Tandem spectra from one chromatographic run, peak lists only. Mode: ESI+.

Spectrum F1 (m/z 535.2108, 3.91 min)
331.1226=100
301.1118=74
343.1236=68
277.1115=66
355.1219=63
319.1239=54
289.1123=52
265.1078=52
415.1479=48
367.1301=41
397.1352=39
349.1332=33
158.0991=31
313.1110=27

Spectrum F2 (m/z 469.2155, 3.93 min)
469.2149=100
295.1010=90
157.1108=63
177.0568=42
321.0800=29
147.0456=24
313.1111=23
296.1038=20
267.1068=19
115.0891=18
98.0621=15
277.0901=15
292.2078=13
269.1215=13

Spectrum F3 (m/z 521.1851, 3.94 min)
279.0801=100
309.0913=82
327.1019=56
489.1570=22
251.0856=19
281.0944=18
310.0949=17
280.0837=17
291.0800=13
261.0701=12
328.1047=10
233.0747=7
299.1070=6
490.1588=6

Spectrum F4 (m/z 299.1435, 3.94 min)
267.1162=100
223.0896=95
211.0893=42
185.0728=29
249.1050=20
224.0918=17
268.1207=16
167.0626=13
207.0954=8
193.0789=7
250.1086=6
212.0937=6
206.0883=5
186.0796=5

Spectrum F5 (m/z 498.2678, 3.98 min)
177.0568=100
322.2168=37
234.1159=32
498.2669=22
145.0300=21
481.2401=15
178.0605=11
248.1317=10
323.2211=9
235.1180=7
305.1907=7
482.2443=6

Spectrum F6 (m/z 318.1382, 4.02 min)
192.1048=100
164.1101=13
193.1083=13
127.0404=10
164.0742=7
110.0620=3

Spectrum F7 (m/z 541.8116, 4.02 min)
283.1450=100
169.0999=55
141.1037=52
256.1479=36
404.2579=35
284.1449=30
147.1159=25
129.1032=21
428.1980=20
86.0987=19
70.0675=19
159.0936=18
186.0890=16
331.1475=15

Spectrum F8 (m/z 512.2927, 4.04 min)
228.1373=100
110.0732=72
245.1323=64
217.1366=44
203.1056=40
481.2635=38
211.1110=37
117.1041=36
344.2027=32
340.1671=28
453.2688=25
194.0838=21
235.1210=20
72.0830=19

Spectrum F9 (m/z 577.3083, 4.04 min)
169.1363=100
203.0873=64
330.1714=61
197.1319=61
313.1553=57
295.1454=47
175.0923=40
316.1732=34
413.2281=18
509.2766=18
202.1201=17
86.0994=17
101.0735=16
233.1194=16

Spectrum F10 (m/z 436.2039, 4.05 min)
236.0951=100
254.1061=34
205.0519=22
237.0992=13
120.0471=12
436.2022=11
176.0736=8
111.0461=5
136.0780=5
338.1615=5
255.1104=5
218.0835=4
129.1035=4
148.0412=4

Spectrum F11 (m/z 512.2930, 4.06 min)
228.1374=100
110.0732=73
245.1310=67
217.1368=50
117.1044=43
203.1058=39
481.2636=33
211.1104=32
340.1653=31
344.2025=31
235.1226=26
453.2673=22
194.0841=19
72.0831=19

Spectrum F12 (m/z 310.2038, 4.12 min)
120.0821=100
103.0564=16
271.1793=13
157.1352=13
288.2067=11
175.1216=10
291.1158=10
121.0858=7
86.0987=7
253.1692=5
185.1312=4
112.0890=4
158.0962=4
292.1223=3

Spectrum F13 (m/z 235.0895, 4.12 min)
206.0862=100
235.0894=64
207.0932=58
208.0968=11
205.0785=6

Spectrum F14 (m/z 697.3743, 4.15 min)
283.1428=100
302.1536=53
396.2299=36
368.2336=34
697.3749=26
169.0990=19
284.1458=18
303.1555=9
141.1029=8
379.2024=7
369.2360=7
397.2320=6
351.2094=5
415.2408=5

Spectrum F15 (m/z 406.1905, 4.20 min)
224.0935=100
206.0828=94
205.0505=38
120.0453=23
225.0973=15
207.0859=11
406.1920=9
111.0451=6
308.1528=5
127.0400=5
190.1246=5
219.0668=3
149.0622=3
208.1340=3

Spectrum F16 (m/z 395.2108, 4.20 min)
331.1925=100
289.1462=87
265.0872=84
135.0820=65
275.1303=44
177.1291=29
395.2147=24
261.1530=21
205.0864=20
313.1823=18
257.1217=18
237.0915=18
229.1238=17
219.0746=17

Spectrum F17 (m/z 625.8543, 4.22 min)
623.0380=100
228.1357=59
622.0352=34
624.0384=16
340.1662=15
211.1094=14
117.1032=14
203.1039=13
245.1295=12
481.2590=12
110.0720=12
541.0131=10
327.2036=9
339.1687=9

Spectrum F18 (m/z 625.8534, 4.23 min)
623.0369=100
622.0336=41
624.0403=19
228.1353=14
541.0141=9
540.0113=9
477.9928=5
110.0717=4
203.1030=3
558.0219=3
481.2626=3
340.1685=3
478.9908=3

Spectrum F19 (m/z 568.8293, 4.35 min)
228.1351=100
110.0721=37
333.0637=36
245.1289=33
117.1025=32
316.1887=29
211.1084=26
481.2588=25
453.2600=24
217.1334=20
344.1992=19
235.1203=18
229.1387=15
435.2382=15

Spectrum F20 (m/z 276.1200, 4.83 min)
145.0647=100
177.0902=71
162.0676=37
117.0693=36
137.0576=25
175.0750=14
115.0553=12
146.0665=10
178.0938=10
143.0472=10
163.0713=7
176.0771=4
161.0581=4
202.1116=4

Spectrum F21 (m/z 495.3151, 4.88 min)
279.2307=100
280.2329=15
149.1335=12
261.2192=12
297.2438=10
113.0956=10
123.1159=9
133.1027=8
137.1305=8
195.1357=7
243.2109=6
403.2067=5
95.0844=5
81.0718=5

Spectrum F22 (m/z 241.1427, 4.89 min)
182.0952=100
180.0800=39
165.0682=37
167.0733=16
183.0990=13
181.0872=7
166.0718=6
115.0538=4
168.0721=4
155.0840=3
184.0986=3

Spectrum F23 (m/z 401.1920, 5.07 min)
401.1895=100
317.1357=36
383.1815=27
384.1856=8
313.1385=8
318.1398=7
385.1630=7
200.1223=6
299.1279=6
399.1698=6
259.1145=5

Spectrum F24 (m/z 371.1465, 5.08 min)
269.0782=100
241.0839=24
270.0835=19
325.1400=17
297.1409=14
297.0727=14
179.0333=12
107.0493=10
256.0686=10
254.0563=9
215.0686=8
179.0728=6
269.0380=5

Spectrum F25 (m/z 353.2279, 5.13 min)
353.2278=100
351.2132=38
202.1049=5
206.1191=3
111.0442=3
145.0578=3
123.1154=3

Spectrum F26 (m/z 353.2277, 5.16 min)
353.2279=100
351.2141=74
202.1041=7
179.0665=6
133.1006=6
84.0812=5
148.1159=5
145.0482=5
194.1152=5
206.0970=5

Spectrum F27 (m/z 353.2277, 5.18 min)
353.2278=100
351.2115=14
247.0818=4
229.0731=3
202.1022=3
269.1073=2
201.0863=1
334.1862=1

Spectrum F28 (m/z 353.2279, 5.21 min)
351.2118=100
353.2270=83
166.0160=4
184.0194=4
202.0371=3

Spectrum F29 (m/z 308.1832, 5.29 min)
136.0745=100
165.0522=33
123.0433=25
119.0475=18
263.0796=13
147.0428=10
182.0803=10
205.0734=6
137.0764=5
91.0533=4

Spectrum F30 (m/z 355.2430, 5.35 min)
355.2428=100
179.0318=48
180.0353=4
299.0928=4
353.2197=2
197.0420=2
195.0659=2
300.0884=1
319.2063=1

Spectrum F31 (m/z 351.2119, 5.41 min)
297.0727=100
351.2114=56
254.0566=18
349.1947=9
298.0789=9
159.1175=7
247.1283=6
157.0466=6
177.0504=5
257.1091=5
133.0641=5
202.1014=5
282.0541=5
213.1267=5

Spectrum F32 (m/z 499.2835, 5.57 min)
499.2824=100
337.2341=12
338.2363=5
497.2493=5
427.1817=4
428.1804=4
369.1959=3
221.0734=3
136.0575=3
176.0914=3
293.1359=3
483.2350=2
277.1074=2
207.1350=2

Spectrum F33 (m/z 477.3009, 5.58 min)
279.2292=100
280.2330=16
113.0950=13
147.1163=12
261.2209=10
149.1313=8
475.2663=7
123.1157=7
161.1294=7
133.1001=6
179.1427=6
81.0690=6
149.0964=6
137.1285=5

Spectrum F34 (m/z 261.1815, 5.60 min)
137.0583=100
163.0732=72
131.0484=68
145.0624=61
177.0893=44
103.0531=37
117.0673=24
149.0110=22
130.9993=14
131.0854=13
159.0787=11
138.0594=10
132.0526=9
151.0746=8

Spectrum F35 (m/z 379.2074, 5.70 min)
293.1344=100
221.0780=93
239.0889=50
275.1243=32
251.0863=27
167.0322=26
265.1397=22
311.1463=18
203.0682=16
179.0325=15
294.1378=13
222.0827=13
257.1138=11
179.0671=10

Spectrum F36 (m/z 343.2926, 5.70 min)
240.2296=100
241.2328=14
183.1736=11
109.1010=5
135.1190=4
308.2913=4
95.0853=3
271.1245=3
143.0881=3

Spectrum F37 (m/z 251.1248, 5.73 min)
177.0527=100
153.0525=35
149.0577=30
123.0422=19
195.0623=17
135.0055=9
121.0631=7
178.0557=7
103.0521=5
95.0490=4
131.0473=3

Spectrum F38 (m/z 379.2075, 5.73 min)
221.0780=100
293.1346=87
239.0885=60
275.1238=44
251.0883=28
195.0614=20
167.0319=20
265.1398=18
311.1459=18
257.1143=15
179.0312=13
177.0526=12
203.0660=11
222.0821=10

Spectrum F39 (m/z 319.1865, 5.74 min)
177.0523=100
195.0627=49
153.0525=35
149.0583=10
178.0556=10
123.0428=8
251.1233=7
245.1132=4
233.1149=4
196.0661=4
121.0630=4
175.0737=4
135.0057=3
215.1044=3

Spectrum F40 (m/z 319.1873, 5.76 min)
177.0531=100
195.0631=62
153.0513=40
149.0591=21
123.0429=12
251.1256=7
121.0642=7
178.0581=7
217.1187=6
99.0439=6
133.0634=6
215.1106=6
145.0618=5
245.1150=5

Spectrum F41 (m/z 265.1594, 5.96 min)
167.0306=100
209.0774=62
149.0203=59
163.0728=23
153.0134=19
191.0661=18
173.0591=12
121.0251=10
145.0615=8
168.0298=7
139.0346=6
192.0726=5

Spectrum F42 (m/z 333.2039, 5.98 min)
167.0325=100
209.0793=88
149.0219=29
191.0699=21
163.0731=20
176.1063=20
153.0180=15
168.0360=12
265.1394=12
148.1110=11
175.0757=9
134.0598=8
259.1303=8
133.0647=8

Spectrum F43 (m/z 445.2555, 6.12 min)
445.2556=100
417.2614=81
418.2659=21
419.2679=4
133.0660=4
289.1508=3
314.1138=3
333.2008=3
315.1163=3
443.2531=3
202.1083=3
383.1831=3

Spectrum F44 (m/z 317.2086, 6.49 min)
317.2080=100
248.1372=15
149.0583=9
164.0799=8
249.1432=5
205.1202=4
145.0489=4
206.0935=4
196.0646=4
202.1070=3
105.0334=3
233.1131=3
220.1037=3

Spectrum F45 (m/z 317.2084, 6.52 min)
317.2083=100
248.1404=13
164.0778=7
149.0602=6
196.0697=3
105.0333=3
202.1102=3
249.1388=2
205.1269=2

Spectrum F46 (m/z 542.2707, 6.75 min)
195.0866=100
405.1560=13
423.1698=10
196.0866=8
355.1038=7
387.1489=6
331.1349=5
406.1660=5
337.0969=5
388.1501=5
424.1733=5
523.3022=4
359.1672=4
301.1376=4

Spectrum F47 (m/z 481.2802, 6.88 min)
308.2953=100
309.2979=21
479.1984=12
345.1252=12
445.2578=9
296.2938=6
423.1647=6
310.3045=6
343.0989=6
341.1755=5
315.2015=5
387.1537=5
478.3714=5

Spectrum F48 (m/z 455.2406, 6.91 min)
193.0848=100
194.0874=17
165.0925=13
133.0642=12
455.2415=11
150.0666=8
178.0992=8
123.1156=6
124.0531=5
118.0430=4
161.0594=4
168.1416=4
387.1760=3

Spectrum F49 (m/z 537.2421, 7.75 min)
321.1310=100
199.0208=71
368.1331=60
537.2413=36
443.2410=29
490.2440=24
322.1368=18
491.2459=13
200.0264=11
323.1107=10
369.1329=10
123.1170=6
444.2454=5

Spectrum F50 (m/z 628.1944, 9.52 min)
355.0694=100
223.0636=70
299.0618=57
285.0089=46
356.0704=39
357.0698=24
225.0423=23
359.0299=22
300.0630=19
281.0500=18
371.1045=16
224.0659=14
360.0256=10
287.0040=9

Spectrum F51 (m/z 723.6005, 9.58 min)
723.6012=100
603.5385=1
625.5168=1

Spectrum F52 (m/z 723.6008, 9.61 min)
723.6019=100
603.5364=16
625.5193=15
120.9656=8
604.5396=7
605.5446=6
601.5164=5
265.2509=5
721.4854=4
527.1614=3

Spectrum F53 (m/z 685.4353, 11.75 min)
685.4355=100
683.4235=1

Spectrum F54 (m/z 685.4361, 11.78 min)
685.4363=100

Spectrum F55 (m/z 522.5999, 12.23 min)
522.5995=100
519.3592=3
123.0442=3

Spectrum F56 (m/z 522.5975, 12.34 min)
522.5984=100

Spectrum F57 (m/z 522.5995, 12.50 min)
522.5998=100
173.9876=4

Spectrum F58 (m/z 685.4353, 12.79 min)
685.4363=100
683.4380=5

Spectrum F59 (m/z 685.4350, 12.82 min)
685.4371=100

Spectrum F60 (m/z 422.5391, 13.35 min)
131.0011=100
149.0104=78
167.0184=28
245.9320=24
393.9771=21

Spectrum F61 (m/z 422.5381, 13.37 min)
149.0127=100
130.9984=97
167.0212=34
164.9832=30
307.9471=24
112.9915=23
262.9204=23

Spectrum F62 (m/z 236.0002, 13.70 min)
164.9839=100
134.9733=19
178.9643=15
116.9625=14
90.9494=13
146.9730=11
163.0048=11
132.9602=8
166.9840=8
72.9386=8
118.9423=7
102.9468=7
115.9556=7
133.9661=6

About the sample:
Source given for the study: food fermentation metagenome
Mass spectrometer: maXis
Preparation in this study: Standard ethanol extraction; C18 reversed-phase UHPLC; Bruker maXis Impact QTOF, positive mode data-dependent MS/MS.
Method: C18 UHPLC, positive mode, maXis Impact
Beverage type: grain/grass
Material: pumpkin beer home brew AS sample
Extract: ethanol
Study: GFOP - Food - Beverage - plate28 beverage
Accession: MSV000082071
